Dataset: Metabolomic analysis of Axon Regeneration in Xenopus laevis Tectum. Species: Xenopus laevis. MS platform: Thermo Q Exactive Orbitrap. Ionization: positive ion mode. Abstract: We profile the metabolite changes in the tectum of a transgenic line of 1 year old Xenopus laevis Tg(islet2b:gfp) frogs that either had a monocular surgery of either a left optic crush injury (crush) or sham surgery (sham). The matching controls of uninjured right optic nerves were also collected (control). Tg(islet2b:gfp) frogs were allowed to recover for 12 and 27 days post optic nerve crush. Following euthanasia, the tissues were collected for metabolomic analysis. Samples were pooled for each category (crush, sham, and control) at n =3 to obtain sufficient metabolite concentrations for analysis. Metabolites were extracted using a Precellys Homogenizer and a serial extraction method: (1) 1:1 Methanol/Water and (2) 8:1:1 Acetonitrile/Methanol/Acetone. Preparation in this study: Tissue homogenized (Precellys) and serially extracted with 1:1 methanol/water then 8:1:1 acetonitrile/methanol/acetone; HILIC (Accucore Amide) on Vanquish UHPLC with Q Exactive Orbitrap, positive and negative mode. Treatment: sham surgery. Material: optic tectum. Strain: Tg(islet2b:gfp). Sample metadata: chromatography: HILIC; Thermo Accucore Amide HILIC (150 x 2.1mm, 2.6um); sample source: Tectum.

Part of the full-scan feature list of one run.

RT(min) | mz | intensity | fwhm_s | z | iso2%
2.79 | 204.058 | 1.5e5 | 4 | - | -
2.79 | 591.936 | 1.5e5 | 4 | - | -
2.79 | 316.320 | 1.5e5 | 5 | - | -
2.79 | 231.126 | 1.5e5 | 4 | - | -
2.79 | 305.167 | 1.5e5 | 4 | - | -
2.79 | 332.270 | 1.5e5 | 5 | - | -
2.79 | 155.154 | 1.4e5 | 3 | - | -
2.79 | 79.042 | 1.4e5 | 9 | - | -
2.79 | 760.582 | 1.3e5 | 4 | - | -
2.79 | 367.103 | 1.3e5 | 4 | - | -
2.79 | 203.995 | 1.3e5 | 6 | - | -
2.79 | 130.122 | 1.3e5 | 6 | - | -
2.79 | 321.291 | 1.2e5 | 5 | - | -
2.79 | 506.323 | 1.1e5 | 35 | - | -
2.79 | 447.381 | 1.1e5 | 4 | - | -
2.79 | 252.188 | 1.1e5 | 6 | - | -
2.79 | 172.133 | 1.0e5 | 8 | - | -
2.79 | 157.169 | 1.0e5 | 4 | - | -
2.79 | 449.347 | 9.4e4 | 6 | - | -
2.79 | 106.046 | 9.2e4 | 8 | - | -
2.79 | 211.143 | 8.7e4 | 4 | - | -
2.79 | 259.282 | 8.5e4 | 6 | - | -
2.79 | 732.551 | 8.3e4 | 5 | - | -
2.79 | 188.127 | 8.0e4 | 9 | - | -
2.79 | 308.278 | 7.8e4 | 4 | - | -
2.79 | 206.076 | 7.3e4 | 6 | - | -
2.80 | 100.087 | 4.6e5 | 7 | - | -
2.80 | 77.071 | 1.3e5 | 10 | - | -
2.80 | 95.062 | 1.0e5 | 8 | - | -
2.82 | 120.055 | 3.7e5 | 156 | - | -
2.82 | 94.053 | 1.2e5 | 131 | - | -
2.82 | 98.097 | 7.3e4 | 64 | - | -
2.84 | 72.081 | 4.8e5 | 103 | - | -
2.84 | 84.081 | 2.3e5 | 205 | - | -
2.86 | 83.070 | 7.4e4 | 4 | - | -
2.87 | 599.388 | 1.8e5 | 5 | - | -
2.87 | 342.263 | 7.6e4 | 4 | - | -
2.89 | 607.946 | 1.3e5 | 6 | - | -
2.91 | 708.509 | 2.9e5 | 7 | - | -
2.91 | 432.236 | 2.8e5 | 5 | - | -
2.91 | 393.284 | 2.3e5 | 6 | - | -
2.91 | 421.316 | 2.1e5 | 7 | - | -
2.93 | 460.268 | 4.9e5 | 7 | - | -
2.93 | 179.063 | 1.7e5 | 9 | - | -
2.93 | 336.309 | 1.5e5 | 24 | - | -
2.94 | 69.045 | 1.0e6 | 23 | - | -
2.94 | 277.077 | 2.8e5 | 27 | - | -
2.94 | 87.100 | 2.2e5 | 10 | - | -
2.94 | 101.107 | 1.4e5 | 10 | - | -
2.94 | 428.335 | 1.4e5 | 13 | - | -
2.94 | 390.239 | 1.4e5 | 9 | - | -
2.94 | 322.294 | 1.3e5 | 18 | - | -
2.94 | 550.264 | 1.3e5 | 10 | - | -
2.94 | 215.125 | 1.1e5 | 15 | - | -
2.94 | 91.054 | 1.1e5 | 19 | - | -
2.94 | 81.044 | 1.0e5 | 47 | - | -
2.94 | 394.351 | 1.0e5 | 19 | - | -
2.94 | 220.117 | 1.0e5 | 17 | - | -
2.94 | 782.648 | 8.3e4 | 6 | - | -
2.94 | 798.642 | 6.9e4 | 7 | - | -
2.96 | 240.180 | 9.5e5 | 18 | - | -
2.96 | 299.313 | 7.8e5 | 7 | - | -
2.96 | 228.268 | 7.5e5 | 28 | 1 | -
2.96 | 414.146 | 7.4e5 | 12 | 1 | -
2.96 | 488.356 | 7.3e5 | 7 | 1 | -
2.96 | 271.273 | 6.9e5 | 28 | - | -
2.96 | 251.184 | 6.9e5 | 20 | - | -
2.96 | 239.148 | 6.8e5 | 8 | - | -
2.96 | 532.382 | 6.8e5 | 18 | - | -
2.96 | 137.058 | 6.5e5 | 13 | - | -
2.96 | 566.343 | 6.5e5 | 7 | 1 | 34
2.96 | 299.305 | 6.4e5 | 28 | 1 | -
2.96 | 308.242 | 6.3e5 | 19 | 1 | -
2.96 | 576.409 | 5.9e5 | 19 | 1 | -
2.96 | 476.305 | 5.9e5 | 8 | 1 | -
2.96 | 141.138 | 5.9e5 | 21 | - | -
2.96 | 388.392 | 5.8e5 | 7 | - | -
2.96 | 313.320 | 5.5e5 | 20 | - | -
2.96 | 444.330 | 5.3e5 | 15 | - | -
2.96 | 130.159 | 5.2e5 | 27 | - | -
2.96 | 233.200 | 5.0e5 | 7 | 1 | -
2.96 | 610.369 | 4.9e5 | 9 | 1 | -
2.96 | 522.317 | 4.9e5 | 17 | 1 | 38
2.96 | 285.289 | 4.7e5 | 19 | 1 | -
2.96 | 520.331 | 4.4e5 | 5 | 1 | -
2.96 | 478.291 | 4.3e5 | 14 | - | -
2.96 | 620.435 | 4.3e5 | 18 | - | -
2.96 | 282.315 | 3.8e5 | 7 | - | -
2.96 | 180.087 | 3.8e5 | 7 | - | -
2.96 | 654.396 | 3.8e5 | 9 | - | -
2.96 | 564.357 | 3.7e5 | 7 | 1 | -
2.96 | 296.242 | 3.6e5 | 14 | - | -
2.96 | 261.130 | 3.6e5 | 6 | - | -
2.96 | 328.232 | 3.5e5 | 14 | - | -
2.96 | 400.304 | 3.5e5 | 14 | - | -
2.96 | 698.421 | 3.5e5 | 8 | 1 | 34
2.96 | 168.065 | 3.2e5 | 14 | - | -
2.96 | 318.278 | 3.2e5 | 8 | - | -
2.96 | 312.288 | 3.2e5 | 6 | - | -
2.96 | 312.216 | 3.1e5 | 16 | - | -
2.96 | 434.265 | 2.7e5 | 18 | - | -
2.96 | 369.350 | 2.7e5 | 8 | 1 | -
2.96 | 366.291 | 2.7e5 | 8 | - | -
2.96 | 305.156 | 2.6e5 | 6 | - | -
2.96 | 252.143 | 2.6e5 | 28 | - | -
2.96 | 440.408 | 2.6e5 | 9 | 1 | -
2.96 | 153.138 | 2.5e5 | 4 | - | -
2.96 | 608.383 | 2.5e5 | 7 | 1 | -
2.96 | 337.145 | 2.5e5 | 20 | - | -
2.96 | 159.112 | 2.4e5 | 14 | - | -
2.96 | 285.327 | 2.4e5 | 18 | - | -
2.96 | 271.115 | 2.4e5 | 8 | - | -
2.96 | 217.104 | 2.4e5 | 14 | - | -
2.96 | 696.435 | 2.3e5 | 9 | - | -
2.96 | 263.088 | 2.3e5 | 6 | - | -
2.96 | 652.409 | 2.2e5 | 7 | - | -
2.96 | 273.166 | 2.1e5 | 8 | - | -
2.96 | 433.282 | 2.1e5 | 5 | - | -
2.96 | 774.606 | 1.8e5 | 8 | 1 | -
2.96 | 278.232 | 1.8e5 | 18 | - | -
2.96 | 334.286 | 1.8e5 | 19 | - | -
2.96 | 307.092 | 1.7e5 | 9 | - | -
2.96 | 382.366 | 1.7e5 | 7 | - | -
2.96 | 296.294 | 1.7e5 | 5 | - | -
2.96 | 336.273 | 1.6e5 | 9 | - | -
2.96 | 536.611 | 1.6e5 | 7 | - | -
2.96 | 108.057 | 1.6e5 | 6 | - | -
2.96 | 358.257 | 1.6e5 | 13 | - | -
2.96 | 468.439 | 1.6e5 | 6 | - | -
2.96 | 291.215 | 1.5e5 | 7 | - | -
2.96 | 160.133 | 1.5e5 | 13 | - | -
2.96 | 480.288 | 1.4e5 | 15 | - | -
2.96 | 119.085 | 1.4e5 | 18 | - | -
2.96 | 328.320 | 1.4e5 | 6 | - | -
2.96 | 460.252 | 1.4e5 | 30 | - | -
2.96 | 462.240 | 1.3e5 | 6 | - | -
2.96 | 326.216 | 1.3e5 | 7 | - | -
2.96 | 472.362 | 1.3e5 | 17 | - | -
2.96 | 322.134 | 1.3e5 | 26 | - | -
2.96 | 217.077 | 1.3e5 | 26 | - | -
2.96 | 295.087 | 1.3e5 | 26 | - | -
2.96 | 172.169 | 1.3e5 | 18 | - | -
2.96 | 387.086 | 1.3e5 | 5 | - | -
2.96 | 144.138 | 1.2e5 | 14 | - | -
2.96 | 330.226 | 1.2e5 | 10 | - | -
2.96 | 416.226 | 1.2e5 | 8 | - | -
2.96 | 332.270 | 1.2e5 | 10 | - | -
2.96 | 280.190 | 1.2e5 | 18 | - | -
2.96 | 665.464 | 1.2e5 | 18 | - | -
2.96 | 71.082 | 1.2e5 | 7 | - | -
2.96 | 328.138 | 1.1e5 | 15 | - | -
2.96 | 656.392 | 1.1e5 | 18 | - | -
2.96 | 171.149 | 1.1e5 | 26 | - | -
2.96 | 315.141 | 1.1e5 | 3 | - | -
2.96 | 202.143 | 1.1e5 | 18 | - | -
2.96 | 321.130 | 1.1e5 | 9 | - | -
2.96 | 155.154 | 1.0e5 | 13 | - | -
2.96 | 174.148 | 1.0e5 | 16 | - | -
2.96 | 436.262 | 1.0e5 | 20 | - | -
2.96 | 438.377 | 1.0e5 | 7 | - | -
2.96 | 192.122 | 1.0e5 | 20 | - | -
2.96 | 347.129 | 1.0e5 | 20 | - | -
2.96 | 277.104 | 1.0e5 | 6 | - | -
2.96 | 372.258 | 1.0e5 | 18 | - | -
2.96 | 364.341 | 1.0e5 | 16 | - | -
2.96 | 200.164 | 9.7e4 | 32 | - | -
2.96 | 380.336 | 9.7e4 | 15 | - | -
2.96 | 212.102 | 9.2e4 | 14 | - | -
2.96 | 269.214 | 9.2e4 | 9 | - | -
2.96 | 172.133 | 9.1e4 | 15 | - | -
2.96 | 138.091 | 9.0e4 | 21 | - | -
2.96 | 798.505 | 8.9e4 | 5 | - | -
2.96 | 258.205 | 8.7e4 | 20 | - | -
2.96 | 272.294 | 8.5e4 | 23 | - | -
2.96 | 495.089 | 8.5e4 | 5 | - | -
2.96 | 403.192 | 8.3e4 | 9 | - | -
2.96 | 205.143 | 8.1e4 | 65 | - | -
2.96 | 482.403 | 7.9e4 | 7 | - | -
2.96 | 259.282 | 7.7e4 | 19 | - | -
2.96 | 796.539 | 7.7e4 | 20 | - | -
2.96 | 448.361 | 7.7e4 | 17 | - | -
2.96 | 173.078 | 6.7e4 | 6 | - | -
2.98 | 286.236 | 8.3e4 | 31 | - | -
3.00 | 284.322 | 2.7e5 | 12 | - | -
3.00 | 119.118 | 1.0e5 | 15 | - | -
3.00 | 709.490 | 7.7e4 | 29 | - | -
3.01 | 136.064 | 1.3e5 | 16 | - | -
3.08 | 300.289 | 3.3e5 | 22 | - | -
3.08 | 79.990 | 2.4e5 | 9 | - | -
3.08 | 147.120 | 2.1e5 | 4 | - | -
3.08 | 108.058 | 2.0e5 | 5 | - | -
3.08 | 195.149 | 2.0e5 | 30 | - | -
3.08 | 389.396 | 1.2e5 | 20 | - | -
3.08 | 279.084 | 1.1e5 | 20 | - | -
3.08 | 92.945 | 9.0e4 | 5 | - | -
3.08 | 342.263 | 9.0e4 | 19 | - | -
3.08 | 375.344 | 8.9e4 | 12 | - | -
3.08 | 286.273 | 8.2e4 | 16 | - | -
3.08 | 110.055 | 7.5e4 | 13 | - | -
3.08 | 124.076 | 7.1e4 | 82 | - | -
